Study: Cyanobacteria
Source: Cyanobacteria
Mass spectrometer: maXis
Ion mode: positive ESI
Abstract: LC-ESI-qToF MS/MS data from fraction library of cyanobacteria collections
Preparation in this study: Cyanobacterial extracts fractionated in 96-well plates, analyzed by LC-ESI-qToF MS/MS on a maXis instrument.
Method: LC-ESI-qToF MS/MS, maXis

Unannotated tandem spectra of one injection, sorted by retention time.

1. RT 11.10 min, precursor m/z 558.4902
142.060	7;
184.887	7;
204.102	7;
220.103	6;
226.946	10;
264.265	6;
278.307	7;
383.061	9;
428.278	6;
444.261	6;
526.825	7;
529.482	7;
541.512	8;
555.380	7;
555.500	7;
556.195	6;
556.456	11;
558.487	100

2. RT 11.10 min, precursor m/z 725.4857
105.061	8;
146.126	12;
249.148	7;
252.878	13;
291.156	8;
362.918	12;
388.855	8;
455.329	9;
469.239	45;
470.251	12;
589.426	12;
660.831	8;
685.436	18;
686.445	22;
721.585	11;
722.469	8;
723.502	17;
725.483	100

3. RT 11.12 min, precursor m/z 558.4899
142.936	6;
201.164	6;
204.099	6;
255.283	7;
275.125	6;
352.894	7;
362.928	6;
366.185	5;
419.276	5;
420.773	6;
444.336	6;
449.301	6;
459.303	6;
554.365	6;
554.866	6;
556.453	6;
556.511	7;
558.486	100

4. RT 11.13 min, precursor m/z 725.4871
149.081	8;
226.955	13;
233.080	8;
284.809	15;
302.173	9;
399.270	9;
440.159	11;
469.240	18;
469.313	8;
558.487	9;
663.503	9;
685.436	18;
686.438	15;
687.454	9;
722.467	16;
723.486	9;
723.545	9;
725.482	100

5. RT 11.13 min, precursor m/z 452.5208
133.957	8;
137.066	10;
187.029	9;
187.104	9;
188.982	8;
190.984	10;
201.082	9;
205.061	12;
228.264	8;
259.030	8;
259.094	11;
385.187	8;
407.340	10;
437.262	8;
449.371	14;
449.427	11;
450.500	8;
452.519	100

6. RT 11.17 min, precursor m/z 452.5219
105.952	8;
109.099	8;
133.064	8;
184.886	8;
187.035	23;
228.285	8;
242.290	14;
256.298	8;
262.021	8;
278.277	10;
318.901	9;
354.308	8;
376.382	10;
385.007	8;
386.257	8;
408.336	8;
449.328	10;
452.518	100

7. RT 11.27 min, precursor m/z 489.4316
184.887	6;
216.920	7;
218.997	7;
226.951	5;
252.882	8;
270.236	10;
336.932	9;
352.802	8;
367.307	8;
376.395	6;
423.206	7;
473.805	7;
474.368	7;
486.499	6;
487.301	10;
487.355	11;
487.506	16;
489.429	100

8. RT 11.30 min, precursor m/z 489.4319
113.134	8;
147.119	7;
158.960	7;
180.087	8;
234.011	7;
242.281	7;
352.913	7;
354.905	11;
388.350	7;
425.982	8;
444.353	8;
485.363	7;
486.489	8;
487.304	8;
487.355	9;
487.421	9;
487.518	7;
489.429	100

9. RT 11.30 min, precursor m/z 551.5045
222.174	5;
226.954	7;
242.917	5;
255.284	5;
282.315	5;
296.296	4;
298.311	5;
301.174	5;
441.214	7;
442.209	7;
442.241	8;
497.280	100;
497.382	7;
498.284	17;
499.288	12;
548.352	5;
549.407	8;
549.486	9

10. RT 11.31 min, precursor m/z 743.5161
169.005	29;
198.797	28;
203.088	31;
226.952	74;
364.253	33;
371.161	34;
446.353	33;
448.306	30;
459.927	29;
469.917	29;
493.265	28;
511.261	71;
546.465	31;
599.397	30;
631.378	54;
701.493	30;
739.535	42;
741.515	100

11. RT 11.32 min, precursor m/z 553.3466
441.219	13;
442.221	7;
497.279	100;
498.285	40;
499.283	8;
515.288	4;
550.419	5;
550.624	6;
551.498	11

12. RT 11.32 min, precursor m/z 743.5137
73.001	2;
318.162	2;
318.255	2;
321.162	2;
330.174	2;
337.150	2;
393.295	2;
487.318	2;
494.565	2;
511.265	4;
545.376	2;
631.376	5;
655.484	3;
725.481	3;
740.506	2;
740.554	2;
741.539	3;
743.506	100

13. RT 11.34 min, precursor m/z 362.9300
131.093	6;
135.118	7;
158.965	100;
159.020	7;
167.143	7;
182.900	7;
226.953	94;
233.223	6;
252.139	6;
263.089	6;
266.126	7;
310.317	6;
341.400	6;
349.352	14;
360.245	13;
361.219	10;
361.244	16;
361.334	8

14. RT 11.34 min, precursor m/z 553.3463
157.099	5;
204.091	5;
261.024	6;
290.128	5;
310.313	8;
441.212	14;
442.214	6;
461.773	7;
492.553	7;
497.278	100;
498.281	37;
499.284	6;
550.386	7;
550.619	10;
551.463	8;
551.512	5;
551.628	6;
551.806	6

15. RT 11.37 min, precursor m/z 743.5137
226.951	1;
335.179	1;
434.278	1;
437.155	1;
530.863	1;
533.309	2;
534.312	1;
608.315	1;
631.383	3;
632.380	1;
655.498	2;
656.492	1;
678.451	1;
740.547	1;
740.594	1;
741.526	5;
741.679	1;
743.509	100

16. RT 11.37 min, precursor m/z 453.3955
184.886	1;
187.037	3;
212.241	2;
228.271	4;
277.190	2;
352.798	2;
355.420	2;
387.144	2;
394.421	2;
401.944	2;
435.285	2;
438.392	2;
447.181	2;
450.339	2;
451.177	2;
451.507	2;
453.392	100

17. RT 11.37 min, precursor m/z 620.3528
137.057	10;
241.131	11;
282.320	15;
284.300	11;
324.363	11;
341.367	10;
367.257	9;
470.415	12;
474.347	15;
483.301	11;
520.593	10;
584.456	11;
604.594	14;
617.437	17;
618.350	100;
618.427	21;
618.505	25;
620.350	41

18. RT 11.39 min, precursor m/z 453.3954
103.956	1;
140.138	1;
144.086	1;
182.890	1;
187.035	5;
243.992	1;
259.028	1;
299.095	1;
312.047	1;
320.859	1;
357.102	1;
385.168	1;
416.238	1;
434.396	1;
438.425	1;
451.234	1;
451.274	1;
453.392	100

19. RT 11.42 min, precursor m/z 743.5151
161.014	11;
185.098	12;
226.952	17;
316.132	11;
322.162	12;
404.905	11;
405.847	10;
430.909	12;
511.271	24;
570.465	11;
607.440	10;
655.496	10;
657.480	11;
683.617	10;
739.544	11;
741.528	71;
741.676	14;
743.506	100

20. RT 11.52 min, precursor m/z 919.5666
477.264	15;
491.244	13;
503.244	10;
518.229	15;
519.232	9;
519.278	11;
531.236	10;
535.272	12;
536.246	11;
549.245	14;
563.265	24;
564.266	16;
578.287	26;
579.292	14;
604.269	11;
605.270	10;
622.282	16;
919.559	100

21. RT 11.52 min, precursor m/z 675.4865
238.102	6;
247.126	7;
252.885	8;
267.118	8;
268.846	6;
357.421	6;
362.197	7;
363.207	8;
393.287	7;
507.260	7;
551.365	7;
607.320	6;
633.533	7;
671.927	6;
672.431	9;
673.508	8;
673.556	9;
675.482	100

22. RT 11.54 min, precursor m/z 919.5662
477.264	13;
491.243	14;
492.246	9;
503.245	7;
506.268	13;
518.229	9;
519.275	10;
535.236	7;
535.266	8;
536.240	9;
563.266	19;
578.288	19;
579.290	8;
591.262	9;
604.266	9;
622.278	12;
651.279	9;
919.559	100

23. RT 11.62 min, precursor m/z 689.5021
146.121	11;
207.122	6;
226.955	9;
249.145	5;
284.877	6;
285.821	6;
403.281	5;
407.232	6;
449.271	6;
522.607	6;
619.522	6;
686.023	7;
686.447	8;
686.526	12;
687.439	9;
687.513	20;
687.576	15;
689.497	100

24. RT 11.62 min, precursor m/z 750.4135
151.080	6;
158.964	7;
430.916	7;
494.565	7;
495.557	12;
511.270	8;
512.270	8;
617.513	6;
693.343	9;
695.350	7;
709.383	100;
710.384	40;
711.378	43;
712.383	18;
746.854	7;
747.565	11;
748.517	8;
748.699	7

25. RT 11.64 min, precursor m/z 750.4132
494.561	6;
509.576	6;
511.277	8;
617.494	7;
618.506	8;
693.346	10;
695.356	7;
696.348	8;
709.382	100;
710.382	73;
711.378	77;
712.383	29;
746.842	8;
747.465	5;
747.852	6;
748.483	8;
748.878	6;
750.417	8

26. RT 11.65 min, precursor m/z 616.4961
150.062	8;
156.991	8;
158.963	10;
185.081	9;
209.114	8;
313.296	8;
332.314	8;
403.269	8;
405.322	9;
448.334	13;
493.331	8;
517.369	9;
535.378	8;
613.535	10;
613.578	8;
614.457	9;
614.563	8;
616.488	100

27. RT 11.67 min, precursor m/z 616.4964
138.060	7;
158.965	6;
174.935	7;
175.104	6;
205.138	9;
209.019	7;
230.133	7;
233.134	8;
248.137	7;
262.856	6;
263.169	7;
278.224	6;
332.291	6;
362.925	9;
402.334	8;
404.313	9;
450.986	7;
616.491	100

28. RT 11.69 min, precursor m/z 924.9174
226.952	6;
477.265	5;
494.566	100;
495.567	31;
496.575	8;
506.265	4;
535.248	4;
564.265	6;
605.286	5;
622.279	4;
652.291	7;
920.561	18;
921.567	28;
922.579	9

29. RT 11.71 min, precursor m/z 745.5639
226.952	6;
488.182	4;
494.566	6;
511.277	5;
693.343	10;
709.380	100;
710.385	11;
742.607	4;
743.526	6;
745.560	11

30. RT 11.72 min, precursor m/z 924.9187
494.567	100;
495.570	37;
496.572	7;
920.564	17;
921.563	14;
922.572	8;
924.911	5

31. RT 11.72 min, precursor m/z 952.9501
139.122	4;
158.962	4;
187.048	4;
226.950	5;
249.180	4;
261.181	4;
453.338	5;
494.263	5;
521.590	4;
522.596	100;
523.599	39;
524.605	18;
949.700	4;
952.940	5

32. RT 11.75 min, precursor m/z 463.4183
158.967	82;
167.187	48;
187.914	38;
203.046	43;
226.949	100;
242.284	56;
270.318	48;
289.170	41;
324.697	45;
326.874	40;
461.367	33;
463.416	83

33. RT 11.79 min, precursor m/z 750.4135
709.381	100;
710.384	44;
711.381	50;
712.384	21

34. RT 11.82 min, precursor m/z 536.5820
105.069	8;
119.087	12;
120.092	10;
147.122	7;
157.100	8;
171.137	8;
185.133	7;
256.261	13;
262.247	8;
282.318	9;
284.294	12;
322.257	9;
327.302	7;
444.375	20;
445.374	12;
520.583	9;
534.841	8;
536.577	100

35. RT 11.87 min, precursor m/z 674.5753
158.961	8;
228.015	8;
311.081	8;
335.271	8;
376.285	11;
418.327	12;
462.401	8;
474.394	8;
475.396	9;
502.427	9;
530.444	12;
531.452	9;
544.424	8;
572.464	23;
573.467	9;
671.460	8;
672.550	9;
674.570	100

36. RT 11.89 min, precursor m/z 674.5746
163.063	9;
263.154	11;
376.277	11;
418.317	9;
432.331	12;
460.372	12;
544.430	9;
560.453	18;
572.460	30;
573.479	12;
574.468	15;
583.875	10;
587.401	9;
609.451	9;
656.539	9;
657.540	10;
672.511	17;
674.569	100

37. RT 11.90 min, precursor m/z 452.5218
109.068	11;
158.964	9;
184.887	6;
187.034	29;
188.037	13;
200.194	7;
228.282	10;
239.153	6;
242.873	6;
302.272	6;
309.058	8;
320.860	5;
337.851	6;
408.448	8;
449.364	6;
452.518	100

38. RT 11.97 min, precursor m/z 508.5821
178.970	4;
235.129	4;
239.234	4;
256.262	9;
256.301	8;
264.266	4;
270.315	6;
284.296	14;
324.779	5;
352.371	4;
354.373	4;
432.895	5;
493.497	7;
505.438	4;
506.382	4;
506.530	4;
506.568	5;
508.575	100

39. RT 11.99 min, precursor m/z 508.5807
206.089	4;
226.956	4;
236.239	4;
242.282	4;
268.299	4;
270.318	10;
282.289	4;
284.330	3;
302.187	4;
312.332	4;
379.362	4;
438.237	4;
474.457	4;
478.477	4;
492.475	11;
505.416	6;
506.564	6;
508.578	100

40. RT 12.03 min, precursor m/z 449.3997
109.104	21;
158.962	21;
175.038	22;
180.982	20;
188.987	27;
226.951	53;
235.129	24;
242.922	23;
243.945	17;
244.922	22;
260.027	21;
370.820	20;
381.294	51;
404.284	20;
407.336	20;
447.320	23;
447.428	21;
449.393	100

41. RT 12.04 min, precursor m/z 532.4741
131.092	4;
144.093	4;
158.958	4;
171.115	4;
209.136	5;
225.174	5;
226.950	12;
227.957	4;
270.319	4;
312.331	4;
332.031	4;
362.924	7;
362.981	4;
529.363	6;
529.416	11;
530.419	8;
530.521	26;
532.467	100

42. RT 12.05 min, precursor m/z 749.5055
226.948	8;
246.132	8;
447.907	8;
494.567	10;
496.563	7;
511.267	42;
512.269	17;
522.588	9;
693.335	9;
709.378	100;
710.382	34;
711.381	49;
712.377	14;
745.520	8;
746.840	21;
747.469	9;
747.578	12;
749.500	42

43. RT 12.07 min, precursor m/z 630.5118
156.923	30;
158.963	69;
195.071	32;
226.952	75;
251.131	30;
295.947	32;
337.925	31;
349.243	31;
362.436	44;
362.925	100;
377.244	31;
432.306	46;
530.530	32;
565.337	30;
565.465	33;
627.544	59;
628.480	41;
628.530	73

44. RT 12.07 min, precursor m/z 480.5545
76.014	53;
106.967	47;
158.965	60;
172.130	55;
228.227	55;
242.289	79;
256.259	100;
257.255	48;
266.797	48;
332.300	62;
347.186	55;
350.315	51;
439.132	52;
442.982	51;
464.419	49;
476.706	47;
477.508	64;
478.402	56

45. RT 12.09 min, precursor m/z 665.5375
122.101	7;
158.966	12;
226.951	25;
293.145	7;
294.939	9;
362.924	28;
430.913	28;
510.556	9;
511.555	8;
532.476	10;
533.471	8;
577.480	7;
610.100	7;
645.564	8;
661.556	7;
662.459	9;
663.459	19;
665.534	100

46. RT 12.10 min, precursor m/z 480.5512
105.067	8;
106.948	7;
144.140	6;
152.109	6;
158.962	6;
172.117	10;
240.266	9;
256.262	14;
256.308	9;
257.287	9;
284.288	6;
391.737	10;
435.071	8;
437.232	6;
440.806	7;
453.516	6;
477.382	6;
480.546	100

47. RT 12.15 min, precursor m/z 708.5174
383.149	7;
439.205	25;
440.200	9;
494.561	5;
495.266	100;
496.270	35;
551.330	41;
552.330	23;
553.338	8;
607.389	18;
608.400	10;
609.401	5;
643.529	11;
644.527	7;
663.450	57;
664.454	19;
665.457	10;
708.514	48

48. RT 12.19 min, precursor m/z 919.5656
226.952	7;
476.259	12;
503.243	12;
504.249	7;
516.247	6;
531.239	33;
532.240	21;
559.232	15;
560.239	13;
591.259	100;
592.263	33;
593.266	10;
659.285	22;
660.292	9;
677.298	34;
678.300	14;
679.302	9;
919.560	97

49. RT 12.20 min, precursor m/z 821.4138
156.135	15;
157.097	7;
158.958	8;
161.109	22;
163.124	7;
191.177	7;
277.177	8;
294.935	8;
359.072	7;
473.315	8;
495.253	7;
523.810	8;
548.394	7;
682.484	7;
685.437	100;
686.437	36;
687.461	12;
819.596	9

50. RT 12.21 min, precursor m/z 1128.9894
110.912	5;
158.968	6;
226.944	8;
243.942	6;
362.923	6;
395.276	6;
447.909	6;
466.073	6;
466.534	100;
467.540	64;
468.485	8;
468.537	25;
498.909	6;
649.268	6;
663.400	8;
685.424	11;
686.444	7;
804.826	6

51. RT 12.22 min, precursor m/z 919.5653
226.951	2;
476.260	6;
477.258	3;
503.243	4;
504.241	4;
531.238	10;
532.242	6;
535.236	3;
559.230	7;
560.234	3;
591.261	48;
592.263	17;
593.264	6;
659.288	7;
660.290	4;
677.297	14;
678.298	5;
919.559	100

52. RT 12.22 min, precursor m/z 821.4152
147.114	8;
158.964	9;
161.108	19;
163.126	8;
177.035	8;
216.917	7;
226.958	8;
291.228	7;
390.265	8;
447.890	8;
497.284	8;
509.452	8;
555.287	11;
621.407	8;
685.435	100;
686.441	49;
687.444	12;
688.437	9

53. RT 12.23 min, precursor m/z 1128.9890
187.143	7;
200.950	9;
226.949	15;
362.918	12;
447.911	8;
448.922	7;
466.535	100;
467.539	42;
468.547	8;
471.135	8;
530.848	8;
537.218	8;
568.039	8;
593.168	8;
685.409	10;
686.446	13;
770.845	9;
851.664	9

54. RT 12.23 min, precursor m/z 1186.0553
226.950	11;
248.028	5;
306.723	7;
362.929	9;
521.488	7;
522.600	100;
523.463	11;
523.481	7;
523.600	58;
524.461	5;
524.599	14;
525.597	6;
547.262	5;
665.187	5;
685.429	6;
686.440	7;
874.573	6;
998.805	6

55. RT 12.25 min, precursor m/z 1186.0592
175.067	8;
226.951	18;
227.958	10;
430.907	13;
521.217	9;
521.424	9;
522.596	100;
523.467	43;
523.600	55;
524.472	18;
524.605	16;
525.486	10;
527.529	7;
685.431	16;
685.503	8;
755.954	8;
857.622	8;
1186.070	13

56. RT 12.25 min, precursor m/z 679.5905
227.965	17;
232.179	18;
238.105	16;
262.251	20;
280.117	17;
304.861	19;
477.377	18;
495.264	53;
496.267	37;
497.276	21;
551.328	51;
607.389	41;
663.451	100;
664.453	33;
664.461	36;
665.453	20;
676.466	19;
679.585	70

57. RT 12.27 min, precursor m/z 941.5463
226.951	17;
277.139	7;
277.176	11;
430.905	7;
430.936	6;
466.533	14;
537.223	10;
538.227	8;
613.240	8;
614.250	8;
631.250	7;
639.260	9;
699.280	35;
700.282	25;
923.522	10;
924.531	6;
939.626	7;
941.537	100

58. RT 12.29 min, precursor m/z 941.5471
226.954	12;
277.147	7;
466.531	15;
514.232	8;
525.230	8;
537.221	15;
538.233	16;
539.208	7;
543.197	9;
613.240	12;
639.253	9;
673.245	8;
674.270	7;
699.277	48;
700.274	33;
923.526	11;
924.550	8;
941.537	100

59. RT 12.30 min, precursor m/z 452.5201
134.999	9;
212.228	8;
219.129	9;
228.959	8;
229.088	10;
231.826	8;
254.301	8;
259.020	7;
388.898	9;
452.515	100

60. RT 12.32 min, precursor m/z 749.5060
511.271	100;
512.274	39;
513.276	8;
749.501	86

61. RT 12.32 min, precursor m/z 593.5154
102.096	7;
145.117	5;
183.124	5;
254.283	5;
300.325	5;
318.213	5;
320.860	6;
324.325	5;
361.891	6;
456.847	5;
466.529	9;
477.385	5;
494.570	7;
524.872	6;
591.264	5;
591.361	5;
591.495	16;
593.509	100

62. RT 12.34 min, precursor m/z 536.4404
108.085	31;
123.119	33;
129.985	40;
137.141	39;
145.103	49;
147.121	50;
157.102	39;
174.144	36;
177.170	31;
189.163	47;
262.249	39;
307.244	33;
444.372	85;
445.374	40;
500.482	40;
519.497	58;
533.490	45;
536.441	100

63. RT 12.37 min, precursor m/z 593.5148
199.070	4;
209.189	5;
226.949	9;
254.280	4;
317.208	5;
367.295	4;
388.859	6;
389.264	4;
418.107	4;
422.895	4;
436.479	5;
456.846	4;
457.118	4;
590.516	6;
591.400	7;
591.448	8;
591.494	10;
593.511	100

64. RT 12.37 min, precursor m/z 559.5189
142.079	8;
176.106	8;
213.090	8;
218.914	8;
226.956	8;
282.279	7;
353.010	8;
375.268	8;
390.357	8;
416.794	7;
452.513	7;
540.461	7;
555.852	7;
556.482	5;
556.537	9;
557.411	7;
559.512	100

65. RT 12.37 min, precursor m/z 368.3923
102.091	5;
116.102	4;
130.135	5;
135.051	4;
139.117	5;
155.072	3;
162.985	4;
184.888	4;
234.160	4;
235.129	7;
252.872	3;
274.176	4;
301.171	7;
350.256	3;
352.341	4;
355.749	4;
366.163	4;
368.388	100

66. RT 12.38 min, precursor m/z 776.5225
200.947	7;
226.948	14;
365.204	6;
391.017	7;
493.262	9;
494.565	10;
503.784	6;
510.682	6;
511.270	100;
512.268	28;
513.274	10;
522.610	14;
523.609	7;
773.584	7;
774.532	11;
774.759	7;
774.869	10;
776.522	46

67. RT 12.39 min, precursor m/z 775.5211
118.122	3;
177.031	3;
226.952	6;
263.118	3;
363.931	3;
430.918	3;
494.555	4;
510.266	5;
511.271	53;
512.273	23;
513.276	8;
522.593	3;
523.602	3;
772.574	5;
772.861	3;
773.518	5;
773.583	6;
775.516	100

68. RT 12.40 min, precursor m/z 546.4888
135.002	12;
146.119	9;
227.958	10;
265.272	10;
273.205	10;
293.293	9;
336.314	9;
430.815	8;
481.342	8;
482.277	8;
483.405	9;
500.373	8;
502.487	10;
511.331	8;
544.323	11;
544.502	12;
544.538	25;
546.483	100

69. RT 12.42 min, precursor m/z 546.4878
226.955	8;
243.942	7;
249.145	6;
253.880	7;
254.270	6;
263.124	6;
271.244	8;
293.292	7;
298.272	6;
455.664	6;
481.435	6;
502.493	7;
510.314	8;
543.382	10;
544.317	7;
544.387	6;
544.540	10;
546.487	100

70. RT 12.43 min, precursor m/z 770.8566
158.964	8;
226.950	25;
294.933	4;
362.925	8;
430.911	6;
438.239	5;
493.257	13;
494.263	4;
498.900	8;
510.256	5;
511.269	100;
512.272	8;
566.893	6;
702.863	6

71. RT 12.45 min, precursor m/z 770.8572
158.964	7;
226.951	15;
362.925	12;
430.912	8;
437.242	4;
493.259	7;
498.896	13;
510.260	7;
511.272	100;
512.271	14;
566.892	6

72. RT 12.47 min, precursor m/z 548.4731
140.030	4;
172.117	4;
254.286	8;
270.242	42;
271.252	6;
298.273	13;
299.274	9;
300.181	4;
324.360	4;
325.831	4;
326.307	28;
327.314	4;
328.308	5;
482.448	4;
545.355	7;
546.383	6;
546.491	25;
548.466	100

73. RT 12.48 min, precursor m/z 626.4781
226.945	5;
282.321	5;
311.289	14;
340.354	13;
354.906	5;
359.393	6;
363.935	6;
522.601	5;
558.487	100;
559.491	24;
559.595	6;
560.494	7;
585.462	5;
622.673	7;
623.522	6;
624.485	7;
624.530	14;
624.627	19

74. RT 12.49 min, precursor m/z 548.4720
162.135	5;
224.117	7;
270.243	55;
270.282	5;
271.246	9;
281.278	6;
298.275	34;
299.281	16;
326.306	63;
327.309	13;
328.315	5;
354.352	6;
423.781	5;
481.417	5;
514.925	4;
546.493	9;
546.543	6;
548.470	100
